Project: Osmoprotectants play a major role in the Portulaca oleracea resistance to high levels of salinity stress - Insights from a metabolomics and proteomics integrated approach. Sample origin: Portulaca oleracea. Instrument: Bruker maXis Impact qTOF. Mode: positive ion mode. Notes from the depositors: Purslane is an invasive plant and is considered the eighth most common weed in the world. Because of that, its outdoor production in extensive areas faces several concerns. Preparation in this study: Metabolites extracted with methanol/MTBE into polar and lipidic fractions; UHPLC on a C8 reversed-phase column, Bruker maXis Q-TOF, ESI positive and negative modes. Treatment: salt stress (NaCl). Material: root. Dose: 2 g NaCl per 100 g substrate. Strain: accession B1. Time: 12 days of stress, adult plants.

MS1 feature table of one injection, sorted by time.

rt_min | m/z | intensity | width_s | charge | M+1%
4.65 | 438.379 | 9.8e2 | 48 | - | -
4.65 | 295.300 | 9.1e2 | 15 | - | -
4.65 | 414.870 | 8.1e2 | 2 | - | -
4.65 | 468.391 | 7.8e2 | 5 | - | -
4.65 | 739.874 | 1.1e3 | 7 | - | -
4.65 | 894.317 | 1.1e3 | 15 | - | -
4.65 | 1100.291 | 7.5e2 | 4 | - | -
4.66 | 671.465 | 9.5e2 | 15 | - | -
4.66 | 395.367 | 9.2e2 | 8 | - | -
4.66 | 440.871 | 7.9e2 | 4 | - | -
4.66 | 430.910 | 7.4e2 | 5 | - | -
4.67 | 641.503 | 1.3e3 | 11 | - | -
4.67 | 591.499 | 1.2e3 | 7 | - | -
4.67 | 774.602 | 1.0e3 | 13 | - | -
4.67 | 681.161 | 8.7e2 | 30 | - | -
4.67 | 855.286 | 8.3e2 | 5 | - | -
4.67 | 315.158 | 7.8e2 | 19 | - | -
4.68 | 797.246 | 1.0e3 | 26 | - | -
4.68 | 602.487 | 9.5e2 | 14 | - | -
4.68 | 299.873 | 8.0e2 | 13 | - | -
4.69 | 471.797 | 1.1e3 | 4 | - | -
4.69 | 300.931 | 9.2e2 | 10 | - | -
4.69 | 406.331 | 7.7e2 | 2 | - | -
4.70 | 359.316 | 9.5e2 | 7 | - | -
4.70 | 874.970 | 9.2e2 | 9 | - | -
4.70 | 897.143 | 8.8e2 | 28 | 2 | 88
4.70 | 641.454 | 9.0e2 | 6 | - | -
4.71 | 341.306 | 9.8e2 | 4 | - | -
4.72 | 344.228 | 1.4e3 | 15 | - | -
4.72 | 959.967 | 8.5e2 | 8 | - | -
4.73 | 616.502 | 1.5e3 | 16 | - | -
4.73 | 482.406 | 1.2e3 | 74 | - | -
4.73 | 926.164 | 9.5e2 | 25 | - | -
4.73 | 397.272 | 7.4e2 | 4 | - | -
4.74 | 411.363 | 1.3e3 | 17 | - | -
4.74 | 506.853 | 8.4e2 | 23 | - | -
4.74 | 685.481 | 7.9e2 | 5 | - | -
4.75 | 337.274 | 1.3e3 | 8 | - | -
4.75 | 625.480 | 1.2e3 | 11 | - | -
4.75 | 661.814 | 9.0e2 | 29 | - | -
4.75 | 810.079 | 8.5e2 | 11 | - | -
4.75 | 867.621 | 8.8e2 | 16 | - | -
4.75 | 739.872 | 8.3e2 | 5 | - | -
4.75 | 371.228 | 7.6e2 | 8 | - | -
4.76 | 778.567 | 1.0e3 | 52 | - | -
4.76 | 306.894 | 8.2e2 | 18 | - | -
4.76 | 327.078 | 8.0e2 | 9 | - | -
4.77 | 722.516 | 1.0e3 | 10 | - | -
4.77 | 642.466 | 1.0e3 | 9 | - | -
4.78 | 300.897 | 1.3e3 | 36 | - | -
4.78 | 1070.768 | 8.7e2 | 5 | - | -
4.78 | 984.710 | 7.5e2 | 8 | - | -
4.78 | 336.929 | 7.4e2 | 6 | - | -
4.79 | 406.331 | 9.9e2 | 4 | - | -
4.79 | 752.040 | 7.6e2 | 5 | - | -
4.80 | 353.267 | 1.0e3 | 33 | - | -
4.80 | 526.432 | 9.2e2 | 18 | - | -
4.80 | 855.957 | 9.1e2 | 3 | - | -
4.80 | 415.272 | 8.0e2 | 5 | - | -
4.80 | 617.455 | 1.3e3 | 10 | - | -
4.81 | 700.843 | 1.4e3 | 56 | - | -
4.81 | 571.387 | 9.1e2 | 9 | - | -
4.82 | 397.347 | 1.4e3 | 11 | - | -
4.82 | 468.390 | 9.8e2 | 13 | - | -
4.82 | 1013.227 | 9.6e2 | 33 | - | -
4.82 | 925.663 | 9.2e2 | 16 | - | -
4.82 | 1071.268 | 8.4e2 | 9 | - | -
4.82 | 330.176 | 7.5e2 | 4 | - | -
4.84 | 410.350 | 1.4e3 | 10 | - | -
4.84 | 913.664 | 1.1e3 | 5 | - | -
4.84 | 662.149 | 9.2e2 | 6 | - | -
4.84 | 700.511 | 8.1e2 | 2 | - | -
4.84 | 835.937 | 7.9e2 | 3 | - | -
4.84 | 294.879 | 7.6e2 | 6 | - | -
4.85 | 345.138 | 1.1e3 | 17 | - | -
4.85 | 431.242 | 9.6e2 | 13 | - | -
4.86 | 875.304 | 7.9e2 | 7 | - | -
4.86 | 297.242 | 7.8e2 | 6 | - | -
4.88 | 430.914 | 1.3e3 | 23 | - | -
4.88 | 377.327 | 7.8e2 | 9 | - | -
4.89 | 642.804 | 9.0e2 | 7 | - | -
4.89 | 836.609 | 7.4e2 | 2 | - | -
4.90 | 362.865 | 8.9e2 | 4 | - | -
4.90 | 781.060 | 8.6e2 | 17 | - | -
4.90 | 761.589 | 8.2e2 | 7 | - | -
4.90 | 308.194 | 7.9e2 | 12 | - | -
4.93 | 758.886 | 1.4e3 | 47 | - | -
4.94 | 1521.974 | 1.2e3 | 6 | - | -
4.94 | 838.600 | 9.8e2 | 13 | - | -
4.94 | 388.257 | 9.3e2 | 6 | - | -
4.95 | 896.642 | 1.3e3 | 34 | - | -
4.95 | 802.561 | 1.2e3 | 10 | - | -
4.95 | 371.229 | 1.0e3 | 9 | - | -
4.95 | 482.404 | 9.4e2 | 8 | - | -
4.95 | 701.177 | 9.0e2 | 3 | - | -
4.95 | 360.323 | 8.9e2 | 43 | - | -
4.95 | 797.915 | 8.5e2 | 7 | - | -
4.95 | 955.688 | 8.3e2 | 3 | - | -
4.96 | 406.330 | 1.1e3 | 10 | - | -
4.96 | 739.872 | 9.3e2 | 13 | - | -
4.97 | 874.969 | 1.1e3 | 17 | - | -
4.97 | 988.547 | 8.8e2 | 11 | - | -
4.98 | 739.203 | 1.2e3 | 19 | - | -
4.98 | 720.527 | 1.1e3 | 4 | - | -
4.98 | 664.467 | 1.1e3 | 25 | - | -
4.98 | 922.566 | 1.0e3 | 15 | - | -
4.98 | 905.535 | 9.8e2 | 7 | - | -
4.99 | 467.447 | 1.2e3 | 18 | - | -
4.99 | 315.156 | 9.8e2 | 3 | - | -
4.99 | 936.531 | 9.0e2 | 14 | - | -
4.99 | 882.555 | 8.9e2 | 12 | - | -
4.99 | 868.543 | 7.8e2 | 4 | - | -
5.00 | 800.614 | 1.5e3 | 18 | - | -
5.00 | 517.426 | 1.2e3 | 8 | - | -
5.00 | 854.575 | 9.8e2 | 16 | - | -
5.00 | 762.311 | 9.6e2 | 5 | - | -
5.00 | 989.551 | 8.8e2 | 3 | - | -
5.00 | 914.542 | 7.4e2 | 5 | - | -
5.01 | 763.431 | 9.4e2 | 5 | - | -
5.01 | 313.274 | 8.0e2 | 3 | - | -
5.02 | 847.700 | 1.1e3 | 9 | - | -
5.02 | 1100.290 | 1.1e3 | 6 | - | -
5.02 | 816.592 | 1.0e3 | 10 | - | -
5.02 | 763.155 | 1.0e3 | 3 | - | -
5.02 | 904.535 | 8.8e2 | 14 | - | -
5.03 | 763.301 | 1.5e3 | 12 | - | -
5.03 | 983.704 | 9.9e2 | 54 | - | -
5.03 | 869.557 | 9.1e2 | 6 | - | -
5.03 | 397.272 | 8.9e2 | 4 | - | -
5.04 | 763.007 | 1.2e3 | 4 | - | -
5.04 | 698.629 | 1.0e3 | 9 | - | -
5.05 | 642.468 | 1.2e3 | 10 | - | -
5.05 | 423.360 | 1.3e3 | 11 | - | -
5.05 | 435.360 | 1.2e3 | 13 | - | -
5.05 | 424.364 | 8.9e2 | 15 | - | -
5.05 | 515.413 | 8.1e2 | 3 | - | -
5.06 | 451.356 | 1.3e3 | 10 | - | -
5.06 | 682.635 | 1.1e3 | 12 | 1 | 60
5.06 | 286.107 | 1.1e3 | 60 | - | -
5.06 | 422.349 | 1.1e3 | 14 | - | -
5.06 | 1002.645 | 1.0e3 | 11 | - | -
5.06 | 884.648 | 1.0e3 | 12 | - | -
5.06 | 720.613 | 7.8e2 | 5 | - | -
5.07 | 308.194 | 1.0e3 | 25 | - | -
5.07 | 894.653 | 1.0e3 | 6 | - | -
5.08 | 306.895 | 8.2e2 | 2 | - | -
5.08 | 1222.989 | 7.4e2 | 10 | - | -
5.09 | 934.658 | 1.1e3 | 11 | - | -
5.09 | 855.956 | 1.0e3 | 16 | - | -
5.10 | 720.526 | 8.8e2 | 13 | - | -
5.10 | 511.472 | 8.6e2 | 5 | - | -
5.10 | 739.874 | 7.9e2 | 16 | - | -
5.10 | 415.274 | 7.4e2 | 5 | - | -
5.11 | 836.610 | 9.5e2 | 5 | - | -
5.11 | 468.389 | 9.3e2 | 10 | - | -
5.11 | 913.999 | 9.1e2 | 7 | - | -
5.11 | 760.583 | 8.2e2 | 9 | - | -
5.11 | 875.300 | 7.3e2 | 3 | - | -
5.12 | 869.678 | 1.0e3 | 9 | - | -
5.12 | 722.517 | 8.8e2 | 4 | - | -
5.12 | 752.038 | 7.6e2 | 8 | - | -
5.12 | 315.157 | 7.6e2 | 6 | - | -
5.12 | 406.330 | 7.2e2 | 6 | - | -
5.14 | 367.113 | 9.8e2 | 10 | - | -
5.14 | 926.666 | 7.4e2 | 10 | - | -
5.15 | 470.466 | 1.1e3 | 11 | - | -
5.15 | 913.663 | 1.0e3 | 17 | - | -
5.15 | 681.163 | 9.8e2 | 5 | - | -
5.15 | 1099.786 | 8.1e2 | 7 | - | -
5.15 | 1071.271 | 7.7e2 | 3 | 2 | 98
5.16 | 739.539 | 1.2e3 | 67 | - | -
5.16 | 935.748 | 1.0e3 | 4 | 1 | 67
5.16 | 758.221 | 7.4e2 | 5 | - | -
5.17 | 527.398 | 1.2e3 | 3 | - | -
5.17 | 523.865 | 1.1e3 | 34 | - | -
5.17 | 491.443 | 1.0e3 | 10 | - | -
5.17 | 894.651 | 9.2e2 | 4 | - | -
5.17 | 1042.753 | 8.8e2 | 11 | - | -
5.18 | 1521.972 | 1.1e3 | 8 | - | -
5.18 | 875.304 | 9.2e2 | 12 | - | -
5.19 | 868.122 | 1.2e3 | 41 | - | -
5.20 | 817.263 | 1.1e3 | 13 | - | -
5.20 | 1070.768 | 8.5e2 | 7 | - | -
5.20 | 339.346 | 1.6e3 | 20 | - | -
5.20 | 372.320 | 1.1e3 | 20 | - | -
5.20 | 1041.753 | 9.4e2 | 17 | - | -
5.21 | 778.232 | 1.4e3 | 40 | - | -
5.21 | 359.317 | 1.1e3 | 27 | - | -
5.21 | 894.317 | 9.8e2 | 19 | - | -
5.23 | 436.278 | 1.3e3 | 61 | - | -
5.23 | 781.056 | 9.6e2 | 4 | - | -
5.23 | 295.301 | 8.0e2 | 6 | - | -
5.24 | 354.285 | 1.0e3 | 24 | - | -
5.24 | 521.453 | 1.0e3 | 12 | - | -
5.24 | 925.661 | 9.0e2 | 42 | - | -
5.24 | 810.080 | 8.4e2 | 5 | - | -
5.24 | 790.621 | 7.5e2 | 3 | - | -
5.25 | 1027.794 | 1.3e3 | 6 | - | -
5.25 | 406.328 | 7.8e2 | 5 | - | -
5.25 | 458.264 | 7.3e2 | 5 | - | -
5.25 | 444.420 | 1.3e3 | 11 | - | -
5.25 | 300.896 | 1.2e3 | 42 | - | -
5.25 | 836.611 | 8.9e2 | 4 | - | -
5.26 | 1028.796 | 1.6e3 | 8 | - | -
5.26 | 543.369 | 1.3e3 | 8 | - | -
5.26 | 926.163 | 1.0e3 | 38 | - | -
5.26 | 838.600 | 7.6e2 | 15 | - | -
5.27 | 555.382 | 1.5e3 | 14 | - | -
5.27 | 367.114 | 1.0e3 | 4 | - | -
5.28 | 975.801 | 1.0e3 | 7 | - | -
5.28 | 486.307 | 9.2e2 | 16 | - | -
5.28 | 509.850 | 8.7e2 | 8 | - | -
5.29 | 968.776 | 1.2e3 | 7 | - | -
5.29 | 809.579 | 1.2e3 | 44 | - | -
5.29 | 967.773 | 1.0e3 | 8 | - | -
5.29 | 1042.246 | 9.8e2 | 43 | - | -
5.29 | 499.472 | 9.6e2 | 6 | - | -
5.29 | 556.384 | 9.3e2 | 8 | - | -
5.29 | 894.652 | 9.0e2 | 5 | - | -
5.29 | 506.853 | 7.6e2 | 15 | - | -
5.30 | 971.708 | 9.1e2 | 21 | - | -
5.30 | 752.038 | 9.0e2 | 5 | - | -
5.30 | 897.650 | 8.8e2 | 3 | - | -
5.30 | 553.366 | 1.2e3 | 8 | - | -
5.30 | 700.510 | 9.5e2 | 23 | - | -
5.31 | 345.135 | 1.1e3 | 23 | - | -
5.31 | 781.561 | 8.7e2 | 4 | - | -
5.31 | 720.523 | 8.1e2 | 4 | - | -
5.32 | 495.832 | 1.1e3 | 11 | - | -
5.33 | 471.796 | 1.1e3 | 13 | - | -
5.33 | 855.622 | 9.9e2 | 38 | - | -
5.33 | 913.664 | 8.7e2 | 5 | - | -
5.33 | 642.802 | 8.2e2 | 13 | - | -
5.34 | 894.317 | 1.0e3 | 4 | - | -
5.34 | 360.323 | 7.3e2 | 5 | - | -
5.35 | 839.101 | 1.1e3 | 57 | - | -
5.35 | 344.228 | 1.1e3 | 36 | - | -
5.35 | 294.880 | 8.7e2 | 8 | - | -
5.35 | 867.619 | 8.6e2 | 3 | - | -
5.35 | 781.059 | 8.4e2 | 12 | - | -
5.35 | 662.149 | 8.4e2 | 3 | - | -
5.35 | 440.873 | 7.8e2 | 4 | - | -
5.35 | 955.185 | 1.2e3 | 38 | - | -
5.35 | 1012.725 | 9.0e2 | 60 | - | -
5.35 | 497.458 | 8.2e2 | 5 | - | -
5.35 | 1071.269 | 8.0e2 | 14 | - | -
5.35 | 315.157 | 8.0e2 | 6 | - | -
5.36 | 1041.745 | 7.7e2 | 13 | - | -
5.37 | 576.508 | 1.5e3 | 9 | - | -
5.37 | 345.139 | 9.2e2 | 4 | - | -
5.37 | 618.483 | 8.6e2 | 7 | - | -
5.38 | 549.407 | 1.1e3 | 37 | - | -
5.38 | 817.264 | 8.4e2 | 3 | - | -
5.38 | 933.012 | 8.1e2 | 12 | - | -
5.39 | 433.332 | 8.7e2 | 23 | - | -
5.39 | 642.468 | 8.6e2 | 6 | - | -
5.39 | 594.517 | 7.6e2 | 8 | - | -
5.40 | 991.049 | 8.5e2 | 3 | - | -
5.40 | 550.629 | 7.4e2 | 4 | - | -
5.40 | 363.310 | 7.3e2 | 5 | - | -
5.41 | 855.956 | 9.1e2 | 17 | - | -
5.41 | 722.515 | 7.8e2 | 12 | - | -
5.41 | 639.460 | 7.4e2 | 8 | - | -
5.42 | 388.254 | 1.2e3 | 35 | - | -
5.42 | 693.494 | 9.6e2 | 3 | - | -
5.43 | 797.245 | 1.2e3 | 14 | - | -
5.44 | 438.379 | 1.4e3 | 23 | - | -
5.44 | 739.203 | 1.3e3 | 33 | - | -
5.44 | 723.022 | 7.4e2 | 4 | - | -
5.44 | 424.364 | 7.4e2 | 14 | - | -
5.45 | 810.079 | 8.9e2 | 11 | - | -
5.45 | 836.610 | 8.8e2 | 28 | - | -
5.45 | 324.152 | 9.9e2 | 34 | - | -
5.45 | 406.329 | 7.8e2 | 8 | - | -
5.45 | 893.983 | 7.7e2 | 5 | - | -
5.46 | 744.671 | 1.6e3 | 11 | 1 | 62
5.46 | 700.509 | 7.9e2 | 4 | - | -
5.46 | 316.870 | 7.4e2 | 8 | - | -
5.47 | 432.421 | 1.2e3 | 11 | - | -
5.47 | 1521.971 | 1.0e3 | 16 | - | -
5.47 | 471.795 | 1.0e3 | 7 | - | -
5.48 | 495.831 | 1.1e3 | 4 | - | -
5.48 | 952.698 | 9.8e2 | 7 | - | -
5.48 | 955.687 | 9.4e2 | 5 | - | -
5.49 | 700.843 | 1.4e3 | 26 | - | -
5.49 | 360.323 | 9.8e2 | 11 | - | -
5.49 | 851.760 | 9.4e2 | 4 | - | -
5.49 | 535.505 | 7.8e2 | 5 | - | -
5.50 | 897.143 | 9.6e2 | 34 | - | -
5.50 | 330.175 | 9.4e2 | 7 | - | -
5.50 | 481.498 | 8.8e2 | 22 | - | -
5.50 | 1100.288 | 8.8e2 | 5 | - | -
5.50 | 701.179 | 7.5e2 | 5 | - | -
5.50 | 914.001 | 7.4e2 | 7 | - | -
5.50 | 720.191 | 1.2e3 | 95 | - | -
5.50 | 955.184 | 1.2e3 | 14 | - | -
5.50 | 453.349 | 1.1e3 | 12 | - | -
5.50 | 777.899 | 1.0e3 | 13 | - | -
5.50 | 642.802 | 8.7e2 | 14 | - | -
5.50 | 300.930 | 8.3e2 | 8 | - | -
5.50 | 971.706 | 8.3e2 | 24 | - | -
5.51 | 371.229 | 7.7e2 | 3 | - | -
5.52 | 897.650 | 1.0e3 | 14 | - | -
5.52 | 678.604 | 9.0e2 | 4 | - | -
5.53 | 817.263 | 9.2e2 | 7 | - | -
5.54 | 353.266 | 1.2e3 | 25 | - | -
5.54 | 983.705 | 9.2e2 | 3 | - | -
5.54 | 664.463 | 8.0e2 | 9 | - | -
5.54 | 867.621 | 7.7e2 | 8 | 2 | 109
5.55 | 482.406 | 1.2e3 | 53 | - | -
5.55 | 511.473 | 9.1e2 | 5 | - | -
5.55 | 297.243 | 8.0e2 | 5 | - | -
5.55 | 623.032 | 7.4e2 | 7 | - | -
5.55 | 723.630 | 1.4e3 | 12 | - | -
5.56 | 780.557 | 1.0e3 | 33 | - | -
5.56 | 468.389 | 8.2e2 | 13 | - | -
5.57 | 461.363 | 1.2e3 | 71 | - | -
5.57 | 415.388 | 8.2e2 | 13 | - | -
5.58 | 315.157 | 9.6e2 | 8 | - | -
5.58 | 816.593 | 9.5e2 | 15 | - | -
5.58 | 367.114 | 7.9e2 | 11 | - | -
5.58 | 920.558 | 7.9e2 | 7 | - | -
5.59 | 738.602 | 1.1e3 | 12 | - | -
5.59 | 751.537 | 1.1e3 | 38 | - | -
5.59 | 294.877 | 8.1e2 | 9 | - | -
5.59 | 406.330 | 7.6e2 | 11 | - | -
5.60 | 350.891 | 9.0e2 | 4 | - | -
5.60 | 415.273 | 7.5e2 | 4 | - | -
5.60 | 506.852 | 8.7e2 | 7 | - | -
5.60 | 642.468 | 7.6e2 | 6 | - | -
5.61 | 797.914 | 1.3e3 | 48 | - | -
5.61 | 896.644 | 1.1e3 | 52 | - | -
5.61 | 345.138 | 9.6e2 | 5 | - | -
5.61 | 758.222 | 9.3e2 | 21 | - | -
5.61 | 1012.725 | 8.6e2 | 17 | 2 | 105
5.62 | 816.927 | 1.3e3 | 49 | - | -
5.62 | 777.897 | 1.1e3 | 10 | - | -
5.62 | 718.774 | 8.7e2 | 4 | - | -
5.63 | 430.910 | 9.5e2 | 2 | - | -
5.63 | 362.866 | 8.1e2 | 12 | - | -
5.63 | 684.205 | 8.0e2 | 3 | - | -
5.63 | 327.079 | 7.4e2 | 2 | - | -
5.64 | 814.632 | 1.1e3 | 18 | 1 | 82
5.64 | 397.272 | 9.6e2 | 5 | - | -
5.65 | 846.703 | 1.5e3 | 12 | - | -
5.65 | 423.398 | 1.5e3 | 13 | - | -
5.65 | 838.601 | 1.1e3 | 14 | - | -
5.65 | 933.010 | 8.5e2 | 6 | - | -
5.65 | 739.872 | 7.8e2 | 21 | - | -
5.65 | 984.205 | 1.1e3 | 40 | - | -
5.65 | 952.694 | 7.6e2 | 5 | - | -
5.66 | 869.690 | 1.2e3 | 13 | - | -
5.66 | 797.245 | 1.0e3 | 9 | - | -
5.66 | 359.317 | 9.5e2 | 22 | - | -
5.66 | 897.140 | 9.4e2 | 6 | - | -
5.66 | 720.526 | 8.2e2 | 10 | - | -
5.67 | 700.508 | 1.2e3 | 15 | - | -
5.68 | 991.053 | 8.8e2 | 5 | - | -
5.69 | 893.981 | 9.4e2 | 8 | 3 | 121
5.69 | 306.895 | 8.2e2 | 7 | - | -
5.69 | 664.465 | 7.8e2 | 12 | - | -
5.69 | 859.707 | 1.3e3 | 12 | - | -
5.69 | 521.461 | 9.2e2 | 9 | - | -
5.69 | 345.138 | 8.8e2 | 3 | - | -
5.69 | 913.328 | 8.3e2 | 9 | - | -
5.69 | 810.080 | 7.6e2 | 7 | - | -
5.70 | 683.521 | 1.1e3 | 9 | - | -
5.70 | 300.932 | 9.7e2 | 4 | - | -
5.70 | 315.156 | 7.7e2 | 4 | - | -
5.71 | 505.496 | 9.0e2 | 10 | - | -
5.72 | 523.864 | 1.1e3 | 95 | - | -
5.72 | 855.956 | 1.1e3 | 36 | - | -
5.72 | 549.407 | 1.0e3 | 24 | - | -
5.72 | 377.326 | 7.7e2 | 7 | - | -
5.72 | 360.323 | 7.6e2 | 13 | - | -
5.73 | 874.635 | 9.4e2 | 8 | - | -
5.74 | 875.303 | 1.1e3 | 57 | - | -
5.74 | 340.259 | 8.8e2 | 3 | - | -
5.74 | 867.621 | 7.7e2 | 8 | - | -
5.74 | 452.396 | 7.9e2 | 5 | - | -
5.75 | 836.274 | 1.4e3 | 30 | - | -
5.75 | 839.101 | 1.1e3 | 9 | - | -
5.75 | 511.472 | 8.9e2 | 14 | - | -
5.75 | 1013.226 | 8.5e2 | 16 | - | -
5.75 | 397.272 | 7.4e2 | 6 | - | -
5.76 | 473.829 | 9.9e2 | 16 | - | -
5.77 | 345.133 | 1.0e3 | 4 | - | -
5.77 | 422.306 | 7.9e2 | 6 | - | -
5.78 | 835.939 | 1.3e3 | 20 | - | -
5.78 | 739.203 | 8.9e2 | 37 | - | -
5.78 | 1042.247 | 8.1e2 | 4 | - | -
5.79 | 893.981 | 8.0e2 | 4 | - | -
5.79 | 913.663 | 1.3e3 | 24 | - | -
5.79 | 897.143 | 1.0e3 | 6 | - | -
5.80 | 461.363 | 1.1e3 | 3 | - | -
5.80 | 471.796 | 1.0e3 | 9 | - | -
5.80 | 894.543 | 9.3e2 | 10 | - | -
5.80 | 330.176 | 7.7e2 | 2 | - | -
5.80 | 492.884 | 7.6e2 | 4 | - | -
5.81 | 308.194 | 8.0e2 | 6 | - | -
